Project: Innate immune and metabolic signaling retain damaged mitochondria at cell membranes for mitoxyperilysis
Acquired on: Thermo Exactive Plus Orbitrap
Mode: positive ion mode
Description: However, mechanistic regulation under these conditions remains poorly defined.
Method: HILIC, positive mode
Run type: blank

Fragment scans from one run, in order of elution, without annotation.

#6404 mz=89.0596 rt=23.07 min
58.029 11
61.074 2
72.044 14
89.060 100

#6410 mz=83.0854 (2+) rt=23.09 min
53.003 3
53.039 3
55.055 100
83.085 9

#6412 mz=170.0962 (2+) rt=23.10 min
59.061 1
68.049 1
70.065 2
92.049 8
93.057 8
111.092 16
170.096 100

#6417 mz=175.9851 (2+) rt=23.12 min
75.945 5
116.972 100
131.995 30
133.975 26
134.959 9
151.985 16
152.969 39
157.975 11
170.980 7
175.985 50

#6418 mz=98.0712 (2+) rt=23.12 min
54.034 24
57.045 35
70.065 2
71.060 3
81.045 74
98.071 100

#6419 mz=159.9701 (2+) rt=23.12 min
59.930 6
77.941 5
95.951 6
100.957 3
118.967 100
133.991 9
136.954 10
154.965 40
172.975 6
177.981 5

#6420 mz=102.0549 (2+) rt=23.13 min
56.050 100
57.070 7
58.074 12
59.061 3
60.045 16
60.081 16
74.060 9
84.044 32
84.081 3
102.055 25

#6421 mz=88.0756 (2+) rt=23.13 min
56.050 2
60.045 4
70.065 25
71.069 1
72.998 2
88.076 100

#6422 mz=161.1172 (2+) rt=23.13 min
57.070 16
87.044 100
105.070 16
118.967 47
119.086 15
119.967 60
119.971 30
133.065 47
133.101 13
154.965 13

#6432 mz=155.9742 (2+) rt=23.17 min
70.958 30
72.937 9
88.968 11
90.948 6
111.984 40
129.995 9
132.958 100
150.969 100
155.974 11
173.985 6

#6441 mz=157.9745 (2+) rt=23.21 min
57.935 7
75.945 4
93.956 7
98.961 3
116.972 100
131.995 9
134.959 8
152.969 40
170.980 6
175.985 4

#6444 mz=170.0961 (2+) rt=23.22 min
59.061 1
68.049 1
70.065 2
92.049 9
93.057 8
111.092 13
153.070 1
170.096 100

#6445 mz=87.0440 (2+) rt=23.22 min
53.039 2
59.049 13
59.061 10
60.045 1
69.034 5
70.065 71
87.044 100

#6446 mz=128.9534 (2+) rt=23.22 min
55.054 6
59.930 6
62.982 21
68.997 4
69.070 11
71.049 3
83.085 8
111.080 7
118.967 7
128.953 100

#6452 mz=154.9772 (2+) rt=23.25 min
67.054 18
69.961 10
81.070 5
109.065 4
109.101 11
113.951 3
131.961 78
149.972 100
154.977 4
167.983 7

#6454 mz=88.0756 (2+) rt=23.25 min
56.050 1
60.045 3
70.065 25
71.049 1
72.998 4
88.076 100

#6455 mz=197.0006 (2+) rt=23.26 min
70.958 11
88.968 5
109.101 5
111.984 66
129.995 25
132.958 64
137.096 8
150.969 100
155.974 87
173.985 64

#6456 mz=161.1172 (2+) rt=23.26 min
57.070 11
59.049 9
87.044 100
118.967 41
119.086 23
119.967 65
119.971 30
133.065 46
154.964 10
155.965 26

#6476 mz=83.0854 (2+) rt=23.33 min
53.003 3
53.039 4
55.055 100
56.050 5
83.085 9

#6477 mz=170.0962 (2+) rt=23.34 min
92.049 8
93.057 8
111.092 9
170.096 100

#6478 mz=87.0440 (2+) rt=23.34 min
59.049 11
59.061 10
69.034 4
70.065 100
87.044 69

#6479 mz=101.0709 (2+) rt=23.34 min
53.003 6
55.055 28
56.050 4
57.070 100
59.049 6
59.061 33
60.045 6
101.071 6

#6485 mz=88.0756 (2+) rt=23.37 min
60.045 4
70.065 23
71.049 1
71.068 1
72.998 3
88.076 100

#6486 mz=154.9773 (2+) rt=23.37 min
55.055 7
67.054 45
69.961 12
81.070 11
95.049 5
95.086 8
109.065 7
109.101 21
131.961 88
149.972 100

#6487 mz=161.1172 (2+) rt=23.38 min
57.070 11
87.044 100
105.070 24
118.967 30
119.085 15
119.967 32
119.971 10
133.065 41
133.101 11
155.965 18

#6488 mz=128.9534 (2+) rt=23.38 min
55.055 20
59.930 17
62.982 24
69.070 33
83.049 11
83.086 23
91.622 5
111.080 10
118.967 18
128.953 100

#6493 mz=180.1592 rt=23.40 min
56.950 14
58.904 14
97.949 19
120.965 100
137.955 19
138.086 30
156.963 43

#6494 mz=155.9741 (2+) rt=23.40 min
70.958 28
72.937 7
88.968 10
90.948 5
111.984 37
129.995 9
132.958 82
150.969 100
155.974 9
173.985 6

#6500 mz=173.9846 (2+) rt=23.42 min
70.958 16
90.948 10
111.984 43
129.995 20
131.974 77
132.958 81
149.985 46
150.969 100
155.974 37
173.985 41

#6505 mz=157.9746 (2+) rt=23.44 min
57.935 7
75.945 5
93.956 6
98.961 3
116.972 100
131.995 10
134.959 12
152.969 36
170.980 5
175.985 4

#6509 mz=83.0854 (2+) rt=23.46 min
53.003 3
53.039 3
55.055 100
56.050 6
83.085 9

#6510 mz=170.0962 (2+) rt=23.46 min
59.061 1
68.050 1
70.065 2
92.049 7
93.057 6
111.092 10
170.096 100

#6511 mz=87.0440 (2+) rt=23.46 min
59.049 9
59.061 12
69.034 5
70.065 100
87.044 70

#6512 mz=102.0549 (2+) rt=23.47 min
56.050 100
57.070 9
58.073 11
59.061 3
60.045 21
60.081 16
74.060 10
74.096 2
84.044 33
102.055 24

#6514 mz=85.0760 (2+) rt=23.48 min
51.188 2
57.034 2
57.070 3
58.065 15
67.054 14
68.050 28
79.235 2
85.076 100
92.941 2
101.544 2

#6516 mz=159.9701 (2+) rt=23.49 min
59.930 7
77.941 5
95.951 7
100.957 2
118.967 100
133.991 9
136.954 10
154.965 42
172.975 7
177.981 4

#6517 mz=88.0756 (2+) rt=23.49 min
56.050 1
60.045 3
70.065 26
71.049 1
71.068 1
72.998 3
88.076 100

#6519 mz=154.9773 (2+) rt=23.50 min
55.055 5
67.054 23
69.961 10
81.070 6
95.086 5
109.065 5
109.101 13
131.961 87
149.972 100
167.982 6

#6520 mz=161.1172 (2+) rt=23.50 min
79.029 12
87.044 100
105.070 25
118.967 53
119.086 40
119.967 85
119.971 23
133.065 73
133.101 12
155.965 27

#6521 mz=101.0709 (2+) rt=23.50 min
53.002 6
55.055 27
56.050 4
57.070 100
59.049 6
59.061 38
60.045 7
83.060 2
101.071 8

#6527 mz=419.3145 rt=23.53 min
57.070 51
71.086 100
85.101 47
149.023 87

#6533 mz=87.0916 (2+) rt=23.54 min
59.049 6
59.061 5
69.034 3
70.065 58
87.092 100

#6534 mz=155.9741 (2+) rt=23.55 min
70.958 28
72.937 7
88.968 12
90.948 7
111.984 37
129.995 9
132.958 84
150.969 100
155.974 9
173.985 6

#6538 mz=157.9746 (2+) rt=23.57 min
57.935 7
75.945 5
93.956 6
98.961 4
116.972 100
131.995 9
134.959 10
152.969 39
170.980 6
175.985 5

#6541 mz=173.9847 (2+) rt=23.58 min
70.958 15
90.948 10
111.984 42
129.995 21
131.974 69
132.958 82
149.985 37
150.969 100
155.974 40
173.985 34

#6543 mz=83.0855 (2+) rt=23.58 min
53.003 3
53.039 4
55.055 100
56.050 9
83.085 8

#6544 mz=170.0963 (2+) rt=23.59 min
59.061 1
70.065 1
92.049 8
93.057 6
111.092 8
170.096 100

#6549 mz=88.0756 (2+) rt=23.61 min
56.050 1
60.045 4
70.065 20
71.049 1
71.068 1
72.998 2
88.076 100

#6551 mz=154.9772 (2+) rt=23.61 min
67.054 27
69.961 11
81.070 7
95.085 4
109.065 5
109.101 15
131.961 78
149.972 100
154.977 4
167.983 6

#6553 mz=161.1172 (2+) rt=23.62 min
57.070 15
87.044 100
105.070 16
118.968 36
119.019 8
119.086 26
119.967 54
119.971 25
133.065 51
155.964 14

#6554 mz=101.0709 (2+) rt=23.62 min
53.003 6
55.055 29
56.050 5
57.070 100
59.049 6
59.061 40
60.045 6
84.044 2
101.071 10

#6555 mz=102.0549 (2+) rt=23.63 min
56.050 100
57.070 11
58.065 4
58.074 14
60.045 23
60.081 18
74.060 9
84.044 29
84.081 4
102.055 24

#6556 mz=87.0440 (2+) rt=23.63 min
59.049 10
59.061 13
60.045 3
69.034 4
70.065 100
87.044 61

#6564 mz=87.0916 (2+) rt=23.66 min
59.049 5
59.061 6
69.034 3
70.065 54
87.092 100

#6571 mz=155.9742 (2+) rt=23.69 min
70.958 31
72.937 8
88.968 12
90.948 6
111.984 39
129.995 11
132.958 89
150.969 100
155.974 10
173.985 7

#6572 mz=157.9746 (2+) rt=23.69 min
57.935 6
75.945 5
93.956 5
98.961 4
116.972 100
131.995 10
134.959 13
152.969 37
170.980 4
175.985 4

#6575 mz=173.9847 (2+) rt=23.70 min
70.958 13
90.948 12
111.984 39
129.995 19
131.974 70
132.958 75
149.985 36
150.969 100
155.974 37
173.985 36

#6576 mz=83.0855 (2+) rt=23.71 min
53.003 3
53.039 4
55.055 100
56.050 11
83.086 10

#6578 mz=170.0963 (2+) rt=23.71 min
92.049 8
93.057 8
111.092 8
170.096 100

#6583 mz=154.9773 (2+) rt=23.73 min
55.055 5
67.054 26
69.961 10
81.070 6
109.065 5
109.101 16
113.951 4
131.961 86
149.972 100
167.983 6

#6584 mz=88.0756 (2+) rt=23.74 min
56.050 1
60.045 3
70.065 24
71.049 1
71.069 1
72.998 3
88.076 100

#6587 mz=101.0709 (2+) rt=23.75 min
53.003 6
55.055 30
56.050 6
57.070 100
59.049 6
59.061 44
60.045 7
83.060 3
84.044 3
101.071 9

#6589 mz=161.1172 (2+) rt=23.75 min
87.044 100
105.070 29
118.967 31
119.019 19
119.085 18
119.967 53
119.971 25
133.065 74
133.101 11
154.965 16

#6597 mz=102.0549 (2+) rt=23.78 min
56.050 100
57.070 8
58.065 3
58.074 12
60.045 18
60.081 15
74.060 7
84.044 32
84.081 3
102.055 25

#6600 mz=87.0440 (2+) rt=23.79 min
59.049 11
59.061 10
69.034 4
70.065 100
87.044 55

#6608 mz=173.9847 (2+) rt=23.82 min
70.958 14
90.948 12
111.984 42
129.995 21
131.974 71
132.958 76
149.985 36
150.969 100
155.974 41
173.985 39

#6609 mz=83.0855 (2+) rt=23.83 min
53.003 3
53.039 3
55.055 100
56.050 9
83.085 7

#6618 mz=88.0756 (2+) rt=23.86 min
56.050 1
60.045 4
70.065 21
71.049 1
71.069 1
72.998 4
88.076 100

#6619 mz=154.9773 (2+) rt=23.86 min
55.055 4
67.054 27
69.961 9
81.070 6
95.085 5
109.065 5
109.101 14
131.961 76
149.972 100
167.983 5

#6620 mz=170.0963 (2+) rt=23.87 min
70.065 1
92.049 7
93.057 7
111.092 7
170.096 100

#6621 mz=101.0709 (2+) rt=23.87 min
53.003 6
55.055 29
56.050 5
57.070 100
59.049 7
59.061 33
60.045 6
101.071 9

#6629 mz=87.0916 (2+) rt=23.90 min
59.049 7
59.061 6
69.034 2
70.065 62
87.092 100

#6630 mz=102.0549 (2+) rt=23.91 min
56.050 100
57.070 9
58.073 10
59.061 3
60.045 17
60.081 13
74.060 8
74.096 2
84.044 32
102.055 21

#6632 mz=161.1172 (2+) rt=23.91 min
87.044 100
105.070 30
118.968 50
119.019 23
119.086 30
119.967 72
119.971 32
133.065 77
133.101 24
154.965 22

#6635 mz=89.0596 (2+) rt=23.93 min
58.029 4
58.488 3
60.354 3
72.044 15
81.701 3
89.060 100
91.623 3
93.773 3
101.874 3
106.233 3

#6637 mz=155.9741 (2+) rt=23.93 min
70.958 30
72.937 8
88.968 11
90.948 6
111.984 37
129.995 10
132.958 87
150.969 100
155.974 9
173.985 7

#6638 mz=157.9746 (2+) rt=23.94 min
57.935 7
75.945 4
93.956 6
98.961 4
116.972 100
131.995 10
134.959 9
152.969 40
170.980 5
175.985 5

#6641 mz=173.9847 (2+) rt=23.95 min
70.958 14
90.948 9
111.984 42
129.995 21
131.974 66
132.958 76
149.985 33
150.969 100
155.974 36
173.985 38

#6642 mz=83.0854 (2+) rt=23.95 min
53.003 4
53.039 3
55.055 100
56.050 9
83.085 9

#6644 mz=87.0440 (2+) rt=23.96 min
59.049 10
59.061 9
70.065 100
87.044 67

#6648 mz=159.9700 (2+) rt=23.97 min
59.930 7
77.941 5
95.951 7
100.957 3
118.967 100
133.991 9
136.954 9
154.965 39
172.975 5
177.981 5

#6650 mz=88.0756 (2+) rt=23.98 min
56.050 1
60.045 3
70.065 26
71.049 1
71.068 1
72.998 3
88.076 100

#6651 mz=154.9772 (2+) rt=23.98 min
55.055 4
67.054 28
69.961 12
81.070 7
95.086 5
109.065 6
109.101 15
131.961 83
149.972 100
167.983 5

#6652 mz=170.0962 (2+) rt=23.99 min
92.049 7
93.057 7
111.092 5
170.096 100

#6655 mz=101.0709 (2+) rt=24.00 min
53.003 7
55.055 29
56.050 5
57.070 100
59.049 7
59.061 36
60.045 7
84.044 2
101.071 8

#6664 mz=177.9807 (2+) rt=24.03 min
88.022 17
118.967 100
133.991 29
135.970 56
136.954 12
136.978 7
153.981 38
154.965 46
159.970 11
177.981 51

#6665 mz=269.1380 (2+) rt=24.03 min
57.070 22
69.070 14
83.086 13
95.086 10
97.101 11
111.008 15
121.101 8
135.117 8
139.003 100
157.013 37

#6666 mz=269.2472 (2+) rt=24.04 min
57.070 22
69.070 16
81.070 10
83.086 13
95.086 9
97.101 12
111.008 18
135.117 9
139.003 100
157.013 33

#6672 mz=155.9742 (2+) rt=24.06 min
70.958 31
72.937 7
88.968 10
90.948 5
111.984 36
129.995 10
132.958 91
150.969 100
155.974 9
173.985 7

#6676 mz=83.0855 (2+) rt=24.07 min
53.003 3
53.039 3
55.055 100
56.050 8
83.085 7

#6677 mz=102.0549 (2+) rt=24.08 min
56.050 100
57.070 9
58.065 3
58.074 10
60.045 17
60.081 14
74.060 7
74.096 3
84.044 34
102.055 25

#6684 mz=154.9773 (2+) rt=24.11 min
67.054 24
69.961 12
81.070 7
95.085 5
109.065 7
109.101 16
131.961 78
149.972 100
154.977 4
167.983 7

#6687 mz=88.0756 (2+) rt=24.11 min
56.050 1
60.045 3
70.065 26
71.049 1
71.069 1
72.998 4
88.076 100

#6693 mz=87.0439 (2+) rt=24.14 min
59.049 12
59.061 12
69.034 2
70.065 100
87.044 65

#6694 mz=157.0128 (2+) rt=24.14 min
68.997 44
69.070 35
97.065 40
111.008 100
132.958 52
133.962 33
139.003 63
150.969 59
151.970 39
151.972 35

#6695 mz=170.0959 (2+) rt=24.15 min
82.073 1
92.049 8
93.057 7
111.092 4
170.096 100

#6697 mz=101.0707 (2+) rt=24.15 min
53.003 5
55.055 33
56.050 6
57.070 100
59.049 8
59.061 35
60.045 7
84.044 3
101.071 8

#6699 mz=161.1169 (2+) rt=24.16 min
87.044 100
105.070 27
118.967 28
119.019 33
119.086 42
119.967 75
119.971 23
133.065 75
133.101 25
155.965 36

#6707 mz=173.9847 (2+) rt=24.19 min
70.958 12
90.948 8
111.984 39
129.995 19
131.974 62
132.958 74
149.985 34
150.969 100
155.974 37
173.985 35

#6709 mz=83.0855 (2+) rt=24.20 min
53.003 4
53.039 4
55.055 100
56.050 8
83.085 8
